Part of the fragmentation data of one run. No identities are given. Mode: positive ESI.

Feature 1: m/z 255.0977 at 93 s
165.0661 100
131.0716 40
130.0636 26
119.0730 19
160.0616 13
195.0801 13
132.0553 11
148.0621 7
118.0668 5
107.0851 4
166.0687 4
177.0659 4
117.0678 4
131.0480 3
143.0827 3
151.0655 3
121.0985 3
207.0770 3
137.0957 3
142.0737 3
137.0579 3
161.0481 2

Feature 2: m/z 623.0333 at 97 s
623.0308 100
540.0042 93
477.9888 30
558.0116 26
475.9945 21
393.9688 15
455.9865 10
289.9407 10
413.9762 9
415.9687 8
290.9252 6
541.0166 5
353.9546 5
395.9648 5
457.9854 5
331.9533 4
186.9616 4
288.9288 4
230.9192 4

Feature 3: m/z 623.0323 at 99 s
623.0317 100
540.0045 95
477.9890 32
558.0181 22
475.9980 18
455.9838 14
393.9716 13
413.9767 12
415.9742 11
541.0102 9
331.9543 8
559.0159 6
457.9861 6
289.9431 6
290.9310 5
395.9738 5
520.0010 5
351.9622 5
329.9501 4
287.9395 4
269.9301 4
246.9181 4

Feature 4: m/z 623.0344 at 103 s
540.0068 100
623.0309 96
477.9898 38
558.0200 32
476.0028 19
393.9692 15
455.9912 11
415.9783 8
541.0015 7
456.9817 7
331.9492 7
333.9503 7
478.9880 7
413.9785 7
269.9383 7
395.9667 6
287.9474 6
291.9379 6
496.0029 6
351.9583 5
125.9941 5
309.9565 4

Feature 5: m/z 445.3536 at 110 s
223.1810 100
129.1369 65
95.0482 39
224.1839 9
96.0534 6
166.1210 5
130.1395 5
275.0391 3
127.1150 3

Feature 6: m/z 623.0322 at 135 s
623.0341 100
540.0025 88
477.9903 35
558.0148 24
475.9930 22
455.9892 18
331.9521 14
269.9407 11
351.9647 9
393.9724 9
541.0078 9
415.9739 9
413.9771 8
289.9449 8
395.9600 7
267.9392 7
353.9503 7
291.9382 7
416.9684 6
274.9296 5
185.9485 5
290.9247 5

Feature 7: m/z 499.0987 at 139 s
481.0863 100
482.0866 33
449.0651 20
437.1021 15
499.0995 12
405.0717 7
333.0872 5
483.0845 5
421.0730 5
271.0237 5
253.1434 5
237.1119 4
438.0864 4
267.1167 4
467.0670 4
334.0796 4
332.0503 4
422.0711 4
377.0745 3
450.0676 3
120.0429 3
390.0546 3

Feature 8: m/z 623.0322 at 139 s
623.0319 100
540.0048 94
477.9890 35
475.9902 35
558.0178 28
393.9710 25
415.9699 20
455.9895 13
541.0107 11
457.9789 9
331.9552 8
351.9579 7
413.9793 7
289.9391 7
559.0220 6
125.9931 6
290.9269 6
311.9516 5
373.9699 5
354.9421 5
496.0033 4
333.9512 4

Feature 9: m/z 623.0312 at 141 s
623.0334 100
540.0055 95
475.9943 37
558.0179 26
477.9840 25
415.9690 15
393.9716 14
413.9745 14
331.9523 12
541.0120 9
455.9884 9
333.9538 7
559.0178 6
395.9649 6
542.0107 5
353.9601 5
391.9680 5
247.9354 5
349.9565 5
289.9423 5
351.9573 4
457.9855 4

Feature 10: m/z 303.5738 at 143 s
227.0223 100
302.0403 69
185.0992 44
213.0242 35
257.0619 34
301.0328 29
126.0239 26
125.0166 23
287.0193 23
170.0742 22
205.0278 20
283.0252 17
300.0257 16
273.0348 16
204.0219 15
256.0338 12
229.0842 11
94.0521 10
127.0299 10
285.9926 9
60.0789 9
188.0699 8

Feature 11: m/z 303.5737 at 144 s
227.0227 100
302.0418 81
185.0966 58
213.0268 52
126.0239 51
125.0163 45
287.0185 43
301.0335 37
257.0621 36
205.0256 29
248.0554 23
190.0203 20
204.0213 19
273.0401 18
170.0742 18
218.0196 17
159.0905 15
279.0591 13
186.1023 13
283.0240 13
300.0256 13
188.0719 10

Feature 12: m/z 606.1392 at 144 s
544.1395 100
485.0635 59
453.0367 54
562.1496 46
409.0482 28
545.1422 24
333.0097 20
329.0310 17
454.0441 15
503.0733 14
546.1463 12
486.0717 12
563.1589 8
410.0494 7
504.0815 7
519.0616 6
380.1243 5
441.0708 5
487.0666 5
394.0231 5
330.0293 4
500.1528 4

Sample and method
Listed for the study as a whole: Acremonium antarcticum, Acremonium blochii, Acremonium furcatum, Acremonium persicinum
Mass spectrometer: impact HD
Preparation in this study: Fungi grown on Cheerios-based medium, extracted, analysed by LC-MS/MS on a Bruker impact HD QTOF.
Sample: method: LC-MS/MS, Bruker impact HD; medium: Cheerios-based medium
Study: Metabolomic fungi samples grown on a Cheerios-based medium
Repository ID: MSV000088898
